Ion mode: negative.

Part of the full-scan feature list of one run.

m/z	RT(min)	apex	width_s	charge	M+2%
161.886	10.71	6.7e1	131	-	-
202.889	10.75	3.5e1	9	-	-
200.886	10.99	7.9e1	10	-	-
156.888	11.10	7.2e1	101	-	-
174.857	11.10	3.7e1	24	-	-
476.263	11.17	5.0e1	9	1	-
564.308	11.21	4.6e1	7	-	-
476.264	11.41	3.6e1	6	-	-
146.892	11.53	3.6e1	36	-	-
144.888	11.56	3.8e1	26	-	-
265.137	11.68	2.1e2	18	1	12
505.242	11.68	8.9e1	17	-	-
505.236	11.70	8.2e1	14	-	-
100.963	11.82	2.2e2	708	-	-
174.857	12.01	4.0e1	77	-	-
452.265	12.04	6.8e1	7	-	-
480.291	12.11	6.3e1	7	-	-
819.423	12.12	2.5e2	6	1	-
200.884	12.12	1.1e2	109	-	-
158.886	12.46	5.4e1	47	-	-
445.219	12.48	1.4e2	12	1	-
202.888	12.48	3.8e1	12	-	-
156.886	12.74	4.0e1	6	-	-
202.882	12.74	4.0e1	11	-	-
156.888	12.79	4.5e1	44	-	-
486.266	12.92	3.8e1	29	-	-
485.264	12.94	1.2e2	24	1	-
311.157	13.08	3.6e1	15	-	-
481.238	13.16	2.7e2	14	1	-
202.885	13.16	4.1e1	52	-	-
309.161	13.30	1.5e2	16	-	-
200.884	13.32	1.3e2	157	-	-
637.242	13.47	4.2e1	12	-	-
174.858	13.59	3.8e1	35	-	-
737.383	13.66	5.5e1	5	1	-
202.887	13.69	4.2e1	8	-	-
555.264	13.69	4.1e1	10	-	-
156.890	13.76	4.0e1	20	-	-
164.886	13.76	4.0e1	19	-	-
653.234	13.91	5.6e1	17	-	-
160.884	13.98	4.7e1	28	-	-
483.255	14.11	1.1e2	16	-	-
653.234	14.22	7.8e1	18	-	-
473.309	14.35	4.2e1	6	-	-
653.239	14.40	2.1e2	5	1	11
655.260	14.40	3.5e1	6	-	-
447.235	14.52	1.3e2	21	1	-
655.404	14.54	1.1e2	5	-	-
656.394	14.54	4.4e1	8	-	-
353.187	14.64	1.3e2	30	1	-
244.848	14.81	4.3e1	13	-	-
242.854	14.81	3.8e1	12	-	-
160.927	14.86	8.4e1	26	-	-
180.933	14.86	8.2e1	32	-	-
178.938	14.86	5.0e1	27	-	-
244.856	14.88	4.5e1	16	-	-
198.889	14.91	4.5e1	37	-	-
158.931	14.93	4.2e1	32	-	-
619.233	15.02	2.1e2	4	1	-
174.859	15.02	3.9e1	10	-	-
156.889	15.03	5.3e1	62	-	-
238.857	15.03	4.2e1	46	-	-
164.887	15.12	4.4e1	83	-	-
262.805	15.17	3.7e1	13	-	-
713.147	15.17	3.6e1	6	-	-
242.858	15.19	4.9e1	39	-	-
161.889	15.20	4.8e1	16	-	-
159.887	15.22	6.2e1	70	-	-
198.890	15.22	3.9e1	19	-	-
325.172	15.25	7.2e1	50	-	-
240.859	15.32	5.8e1	39	-	-
146.892	15.32	4.2e1	31	-	-
161.887	15.34	4.6e1	23	-	-
160.886	15.37	6.1e1	62	-	-
180.930	15.46	3.6e1	9	-	-
485.263	15.47	4.1e1	11	-	-
158.887	15.51	4.3e1	63	-	-
164.889	15.53	4.8e1	11	-	-
709.463	15.56	4.1e1	16	-	-
162.886	15.61	6.9e1	34	-	-
713.152	15.63	5.6e1	35	-	-
161.886	15.68	3.7e1	7	-	-
164.888	15.73	3.9e1	26	-	-
355.145	15.75	7.2e1	5	-	-
925.194	15.75	4.9e1	70	-	-
357.146	15.75	4.7e1	6	-	-
255.220	15.75	3.6e1	6	-	-
200.850	15.78	5.7e1	19	-	-
240.863	15.78	3.6e1	13	-	-
593.135	15.85	4.3e1	30	-	-
199.842	15.87	4.3e1	6	-	-
926.203	15.88	3.9e1	13	-	-
200.853	15.92	8.6e1	17	-	-
713.159	15.95	5.0e1	26	-	-
116.921	15.97	3.0e2	154	-	-
485.265	15.97	3.7e1	26	-	-
234.812	16.15	3.8e1	19	-	-
593.143	16.15	3.7e1	9	-	-
134.889	16.27	4.7e1	93	-	-
162.884	16.31	3.7e1	7	-	-
